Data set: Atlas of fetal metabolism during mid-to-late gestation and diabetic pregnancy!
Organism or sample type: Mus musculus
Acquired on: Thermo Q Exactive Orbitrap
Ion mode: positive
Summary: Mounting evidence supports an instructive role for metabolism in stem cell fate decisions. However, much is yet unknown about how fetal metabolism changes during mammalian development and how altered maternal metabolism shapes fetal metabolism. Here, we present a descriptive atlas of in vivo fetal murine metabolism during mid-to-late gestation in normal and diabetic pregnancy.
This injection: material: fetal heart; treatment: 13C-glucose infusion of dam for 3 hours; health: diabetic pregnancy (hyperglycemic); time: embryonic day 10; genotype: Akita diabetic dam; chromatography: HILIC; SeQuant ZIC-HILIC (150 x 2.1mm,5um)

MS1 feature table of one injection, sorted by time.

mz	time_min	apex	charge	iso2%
114.0550	3.90	3.1e5	1	-
294.1535	3.90	1.8e5	1	21
226.0815	3.90	1.1e5	-	-
203.1384	3.90	8.7e4	-	-
293.2575	3.90	5.7e4	-	-
210.1138	3.90	4.7e4	-	-
276.1255	3.90	4.5e4	-	-
101.0711	3.90	4.2e4	-	-
212.0129	3.90	4.1e4	-	-
182.0809	3.90	4.0e4	-	-
276.1432	3.90	3.8e4	-	-
505.2308	3.90	3.7e4	-	-
288.0905	3.90	3.6e4	-	-
211.1170	3.90	3.6e4	-	-
152.0372	3.90	3.5e4	-	-
136.0185	3.90	3.4e4	-	-
254.1224	3.90	3.0e4	-	-
212.0809	3.90	3.0e4	-	-
201.0865	3.90	2.5e4	-	-
181.0524	3.90	2.3e4	-	-
293.0459	3.90	2.3e4	-	-
191.0445	3.90	1.8e4	-	-
377.1725	3.95	3.2e5	1	-
237.0861	3.95	2.4e5	-	-
166.0785	3.95	2.1e5	-	-
166.0799	3.95	1.9e5	-	-
166.1086	3.95	1.7e5	-	-
166.1421	3.95	1.4e5	-	-
300.1736	3.95	1.2e5	-	-
400.2428	3.95	9.9e4	-	-
385.1955	3.95	8.4e4	-	-
404.2166	3.95	8.2e4	-	-
166.0564	3.95	7.7e4	-	-
166.0953	3.95	6.9e4	-	-
167.1137	3.95	6.0e4	-	-
652.3741	3.95	5.7e4	-	-
131.0489	3.95	4.7e4	-	-
190.0855	3.95	4.3e4	-	-
167.1470	3.95	4.1e4	-	-
331.1635	3.95	4.1e4	-	-
324.1276	3.95	4.0e4	-	-
258.1540	3.95	3.6e4	-	-
188.0675	3.95	3.6e4	-	-
259.0682	3.95	3.3e4	-	-
472.1794	3.95	3.2e4	-	-
283.2734	3.95	3.1e4	-	-
468.2418	3.95	2.5e4	-	-
212.0524	3.95	2.5e4	-	-
175.0766	3.95	2.2e4	-	-
279.1328	3.95	2.1e4	-	-
282.1336	3.95	2.1e4	-	-
173.0553	3.95	2.0e4	-	-
241.1537	4.00	2.2e5	1	-
199.1561	4.00	1.9e5	2	-
270.1537	4.00	1.5e5	-	-
198.1330	4.00	9.9e4	-	-
149.0593	4.00	8.2e4	-	-
103.0544	4.00	7.8e4	-	-
239.1015	4.00	7.1e4	-	-
210.0496	4.00	6.4e4	-	-
241.1273	4.00	6.1e4	-	-
382.1990	4.00	6.0e4	-	-
131.0701	4.00	5.5e4	-	-
118.0651	4.00	5.5e4	-	-
781.2529	4.00	4.2e4	-	-
207.1124	4.00	3.6e4	-	-
169.0603	4.00	3.1e4	-	-
350.1349	4.00	3.1e4	-	-
526.2165	4.00	2.6e4	-	-
184.1089	4.00	2.6e4	-	-
208.0634	4.00	2.6e4	-	-
212.1483	4.00	2.5e4	-	-
331.1274	4.00	2.3e4	-	-
91.0539	4.00	1.9e4	-	-
212.1110	4.00	1.8e4	-	-
166.0281	4.05	1.7e5	-	-
166.0637	4.05	1.6e5	-	-
149.0804	4.05	1.6e5	-	-
148.1328	4.05	1.3e5	-	-
252.1238	4.05	1.2e5	-	-
476.2280	4.05	1.2e5	-	-
298.1135	4.05	1.1e5	-	-
216.1224	4.05	1.0e5	-	-
311.1496	4.05	8.7e4	-	-
166.0917	4.05	8.0e4	-	-
302.1585	4.05	7.0e4	-	-
147.1124	4.05	6.3e4	-	-
167.0675	4.05	6.1e4	-	-
143.1176	4.05	6.0e4	-	-
167.0324	4.05	5.8e4	-	-
167.0978	4.05	4.9e4	-	-
329.0830	4.05	4.0e4	-	-
183.0412	4.05	3.8e4	-	-
166.0970	4.05	3.8e4	-	-
166.1000	4.05	3.5e4	-	-
150.0758	4.05	3.4e4	-	-
475.2314	4.05	3.3e4	-	-
266.1381	4.05	3.2e4	-	-
336.1910	4.05	2.4e4	-	-
158.0959	4.05	2.0e4	-	-
160.0964	4.10	3.6e5	1	-
446.2173	4.10	2.2e5	1	-
328.1759	4.10	2.1e5	1	-
333.1312	4.10	1.7e5	-	-
166.0309	4.10	6.8e4	-	-
164.0371	4.10	6.3e4	-	-
445.2209	4.10	6.2e4	-	-
167.0655	4.10	6.0e4	-	-
327.1797	4.10	6.0e4	-	-
255.1339	4.10	5.9e4	-	-
166.1145	4.10	5.9e4	-	-
332.1351	4.10	5.4e4	-	-
144.0804	4.10	4.9e4	-	-
167.1482	4.10	3.3e4	-	-
137.0848	4.10	2.8e4	-	-
232.1283	4.10	2.7e4	-	-
251.1275	4.10	2.6e4	-	-
179.0810	4.10	2.6e4	-	-
184.1445	4.10	2.2e4	-	-
167.1177	4.10	2.2e4	-	-
201.0727	4.10	1.7e4	-	-
303.1209	4.15	1.8e5	-	-
101.0599	4.15	1.6e5	-	-
159.0623	4.15	1.5e5	-	-
297.1695	4.15	1.2e5	-	-
200.2367	4.15	1.2e5	-	-
280.1431	4.15	1.2e5	-	-
400.1598	4.15	1.1e5	-	-
205.0467	4.15	1.1e5	-	-
154.9898	4.15	1.1e5	-	-
384.2019	4.15	8.7e4	-	-
263.1092	4.15	8.2e4	-	-
302.1244	4.15	5.3e4	-	-
258.0802	4.15	5.0e4	-	-
137.0860	4.15	4.5e4	-	-
137.0968	4.15	4.2e4	-	-
137.1234	4.15	3.7e4	-	-
361.1379	4.15	3.6e4	-	-
163.1064	4.15	3.6e4	-	-
319.0947	4.15	3.0e4	-	-
414.2124	4.15	3.0e4	-	-
514.2080	4.15	2.4e4	-	-
469.2045	4.15	2.4e4	-	-
180.0684	4.20	1.5e5	-	-
254.1394	4.20	1.2e5	-	-
195.0872	4.20	6.3e4	-	-
83.0495	4.20	4.4e4	-	-
71.0497	4.20	3.7e4	-	-
380.1900	4.20	2.7e4	-	-
212.1369	4.20	2.7e4	-	-
383.2048	4.20	2.5e4	-	-
574.1744	4.20	2.4e4	-	-
168.1224	4.20	2.4e4	-	-
263.1286	4.20	2.4e4	-	-
359.2637	4.20	2.1e4	-	-
181.0603	4.20	2.1e4	-	-
227.1382	4.25	8.9e4	-	-
248.1689	4.25	4.7e4	-	-
137.0976	4.25	4.1e4	-	-
225.0973	4.25	3.5e4	-	-
137.0263	4.25	3.1e4	-	-
366.0979	4.25	3.1e4	-	-
237.1130	4.25	2.6e4	-	-
262.1639	4.31	2.1e5	1	-
137.0454	4.31	2.0e5	-	-
254.1587	4.31	7.5e4	-	-
319.1388	4.31	6.4e4	-	-
368.2071	4.31	5.9e4	-	-
231.1071	4.31	4.2e4	-	-
261.1199	4.31	3.3e4	-	-
103.0503	4.31	3.3e4	-	-
366.1913	4.31	2.8e4	-	-
201.1228	4.31	2.4e4	-	-
365.2057	4.31	2.2e4	-	-
133.0790	4.31	2.0e4	-	-
167.0366	4.31	2.0e4	-	-
74.0969	4.31	1.6e4	-	-
412.2330	4.36	3.5e5	1	-
268.1744	4.36	2.4e5	1	-
228.0970	4.36	2.2e5	1	-
442.2434	4.36	1.2e5	-	-
411.2368	4.36	1.0e5	-	-
573.1716	4.36	9.0e4	-	-
129.1022	4.36	8.1e4	-	-
174.0756	4.36	7.6e4	-	-
132.0928	4.36	6.4e4	-	-
168.0398	4.36	6.3e4	-	-
384.0663	4.36	5.7e4	-	-
253.1283	4.36	5.1e4	-	-
365.0947	4.36	5.1e4	-	-
88.0670	4.36	5.0e4	-	-
367.1012	4.36	3.4e4	-	-
220.1000	4.36	3.3e4	-	-
492.2316	4.36	2.8e4	-	-
356.1530	4.36	2.8e4	-	-
438.1950	4.36	2.5e4	-	-
752.2459	4.36	2.5e4	-	-
176.0653	4.36	2.3e4	-	-
441.2471	4.36	2.2e4	-	-
337.1955	4.36	2.2e4	-	-
331.2213	4.36	2.2e4	-	-
132.0858	4.41	3.1e5	-	-
132.0957	4.41	2.4e5	-	-
204.0919	4.41	1.1e5	-	-
133.1073	4.41	8.8e4	-	-
132.0944	4.41	8.8e4	-	-
161.0916	4.41	7.5e4	-	-
221.0912	4.41	3.5e4	-	-
350.1430	4.41	3.2e4	-	-
297.1435	4.41	3.2e4	-	-
372.1474	4.41	3.1e4	-	-
216.0859	4.41	2.8e4	-	-
595.1530	4.41	2.8e4	-	-
111.0441	4.41	2.7e4	-	-
110.0349	4.41	2.3e4	-	-
210.0785	4.41	1.9e4	-	-
197.1126	4.46	2.8e5	-	-
134.1057	4.46	1.8e5	-	-
133.0989	4.46	1.4e5	-	-
132.1083	4.46	8.8e4	-	-
134.1082	4.46	8.3e4	-	-
192.0648	4.46	6.9e4	-	-
217.0963	4.46	6.8e4	-	-
204.1996	4.46	6.5e4	-	-
85.0279	4.46	4.9e4	-	-
334.2210	4.46	3.0e4	-	-
161.1280	4.46	2.5e4	-	-
144.1205	4.46	1.8e4	-	-
132.1177	4.52	3.2e5	1	-
126.0773	4.52	2.1e5	-	-
124.0867	4.52	1.8e5	-	-
76.0761	4.52	1.7e5	-	-
120.1017	4.52	1.7e5	-	-
342.3101	4.52	1.2e5	-	-
618.3893	4.52	1.0e5	-	-
268.1393	4.52	6.6e4	-	-
340.2944	4.52	4.5e4	-	-
420.1780	4.52	4.4e4	-	-
132.1146	4.52	4.3e4	-	-
152.0701	4.52	3.6e4	-	-
314.1349	4.52	3.5e4	-	-
206.1613	4.52	2.5e4	-	-
200.1752	4.57	2.8e5	1	-
204.1123	4.57	1.6e5	-	-
204.1145	4.57	1.5e5	-	-
204.1318	4.57	1.4e5	-	-
231.0732	4.57	8.1e4	-	-
198.0866	4.57	7.2e4	-	-
277.1748	4.57	5.4e4	-	-
122.0689	4.57	4.6e4	-	-
226.1178	4.57	4.5e4	-	-
376.2313	4.57	4.4e4	-	-
115.0865	4.57	3.9e4	-	-
312.1098	4.57	3.7e4	-	-
131.9807	4.57	3.1e4	-	-
204.1452	4.57	2.9e4	-	-
299.1336	4.57	2.5e4	-	-
189.1226	4.57	2.2e4	-	-
178.1068	4.57	1.8e4	-	-
204.0883	4.62	1.4e5	-	-
85.0280	4.62	7.5e4	-	-
102.0663	4.62	7.1e4	-	-
204.1595	4.62	5.9e4	-	-
514.3103	4.62	5.7e4	-	-
107.9668	4.62	3.6e4	-	-
444.2686	4.62	2.2e4	-	-
226.1064	4.62	2.0e4	-	-
293.0534	4.62	1.8e4	-	-
132.1068	4.67	2.5e5	-	-
370.2321	4.67	2.4e5	1	-
132.0964	4.67	2.4e5	-	-
132.1057	4.67	2.1e5	-	-
190.0816	4.67	1.2e5	-	-
173.1279	4.67	6.6e4	-	-
205.1202	4.67	6.2e4	-	-
117.1387	4.67	5.1e4	-	-
619.3923	4.67	4.8e4	-	-
768.3961	4.67	4.7e4	1	-
283.1480	4.67	4.3e4	-	-
319.0534	4.67	4.3e4	-	-
145.0491	4.67	4.2e4	-	-
320.1802	4.67	4.2e4	-	-
289.1170	4.67	2.7e4	-	-
359.2161	4.67	2.1e4	-	-
121.0569	4.67	1.7e4	-	-
132.1196	4.72	2.8e5	1	-
118.0807	4.72	2.6e5	-	-
146.0807	4.72	2.5e5	1	-
280.1378	4.72	2.3e5	-	-
187.1071	4.72	2.2e5	1	-
127.1228	4.72	2.1e5	-	-
747.2685	4.72	2.0e5	1	18
132.0604	4.72	1.9e5	-	-
118.0793	4.72	1.8e5	-	-
204.1545	4.72	1.6e5	1	-
219.0967	4.72	1.6e5	-	-
217.1175	4.72	1.5e5	-	-
286.1580	4.72	1.4e5	-	-
132.0812	4.72	1.1e5	-	-
132.1113	4.72	1.0e5	-	-
132.1228	4.72	9.2e4	-	-
445.1631	4.72	7.7e4	-	-
204.1410	4.72	5.8e4	-	-
204.0433	4.72	5.7e4	-	-
204.1065	4.72	5.5e4	-	-
204.1352	4.72	5.5e4	-	-
191.1020	4.72	5.3e4	-	-
209.0680	4.72	5.0e4	-	-
204.1638	4.72	5.0e4	-	-
413.3719	4.72	4.9e4	-	-
222.1068	4.72	4.5e4	-	-
212.0629	4.72	4.2e4	-	-
146.1647	4.72	4.0e4	-	-
262.1098	4.72	3.9e4	-	-
193.1541	4.72	3.8e4	-	-
171.1373	4.72	2.3e4	-	-
211.0681	4.72	2.0e4	-	-
118.1199	4.78	2.9e5	-	-
130.0496	4.78	2.4e5	-	-
250.0501	4.78	2.2e5	-	-
141.0653	4.78	1.5e5	-	-
186.1595	4.78	8.1e4	-	-
132.0795	4.78	7.5e4	-	-
259.1026	4.78	7.1e4	-	-
150.0079	4.78	7.0e4	-	-
262.1275	4.78	6.9e4	-	-
112.0869	4.78	6.4e4	-	-
241.0785	4.78	5.8e4	-	-
388.1883	4.78	4.9e4	-	-
350.1906	4.78	4.5e4	-	-
204.0809	4.78	4.4e4	-	-
127.0610	4.78	3.6e4	-	-
204.0996	4.78	3.4e4	-	-
288.1216	4.78	3.2e4	-	-
84.0811	4.78	2.8e4	-	-
140.0451	4.78	2.6e4	-	-
260.2572	4.78	1.9e4	-	-
394.1875	4.78	1.7e4	-	-
104.0529	4.83	2.6e5	-	-
164.0912	4.83	2.0e5	-	-
150.0505	4.83	1.5e5	-	-
150.0776	4.83	1.3e5	-	-
201.1954	4.83	1.3e5	-	-
193.0941	4.83	1.3e5	-	-
150.0361	4.83	1.2e5	-	-
133.1331	4.83	1.0e5	-	-
150.0629	4.83	9.1e4	-	-
102.0551	4.83	4.5e4	-	-
248.1426	4.83	3.4e4	-	-
619.1609	4.83	2.7e4	-	-
202.1180	4.83	2.6e4	-	-
321.2006	4.83	2.4e4	-	-
214.1258	4.83	2.4e4	-	-
206.0951	4.83	2.2e4	-	-
170.1170	4.83	2.2e4	-	-
177.0855	4.83	1.8e4	-	-
676.2065	4.88	3.9e5	1	-
119.0832	4.88	3.0e5	1	-
118.0678	4.88	2.2e5	-	-
765.2249	4.88	1.0e5	1	-
118.1886	4.88	7.7e4	-	-
227.0783	4.88	7.5e4	-	-
211.1434	4.88	6.1e4	-	-
227.1130	4.88	5.7e4	-	-
176.1388	4.88	4.6e4	-	-
392.1469	4.88	4.0e4	-	-
491.2513	4.88	3.7e4	-	-
323.1370	4.88	3.6e4	-	-
205.0855	4.88	3.3e4	-	-
237.1954	4.88	3.1e4	-	-
362.2159	4.88	2.8e4	-	-
674.2111	4.88	2.6e4	-	-
169.1218	4.88	2.5e4	-	-
221.1031	4.88	2.4e4	-	-
268.1474	4.88	2.2e4	-	-
138.0488	4.88	2.1e4	-	-
365.2053	4.88	1.8e4	-	-
118.0944	4.94	3.4e5	-	-
118.0515	4.94	3.2e5	-	-
118.0930	4.94	1.6e5	-	-
182.0919	4.94	1.5e5	-	-
151.0574	4.94	1.2e5	-	-
118.0966	4.94	1.2e5	-	-
132.0907	4.94	6.9e4	-	-
150.0694	4.94	6.3e4	-	-
263.1591	4.94	6.1e4	-	-
151.0551	4.94	5.8e4	-	-
150.0441	4.94	4.7e4	-	-
150.0831	4.94	4.7e4	-	-
288.1906	4.94	3.1e4	-	-
733.2516	4.94	2.4e4	-	-
75.1335	4.94	1.6e4	-	-
118.1026	4.99	3.6e5	-	-
361.1447	4.99	3.1e5	1	13
118.0770	4.99	3.1e5	-	-
118.1208	4.99	2.9e5	-	-
235.1642	4.99	1.8e5	-	-
189.0863	4.99	1.7e5	-	-
416.1831	4.99	1.5e5	1	-
127.0725	4.99	1.4e5	-	-
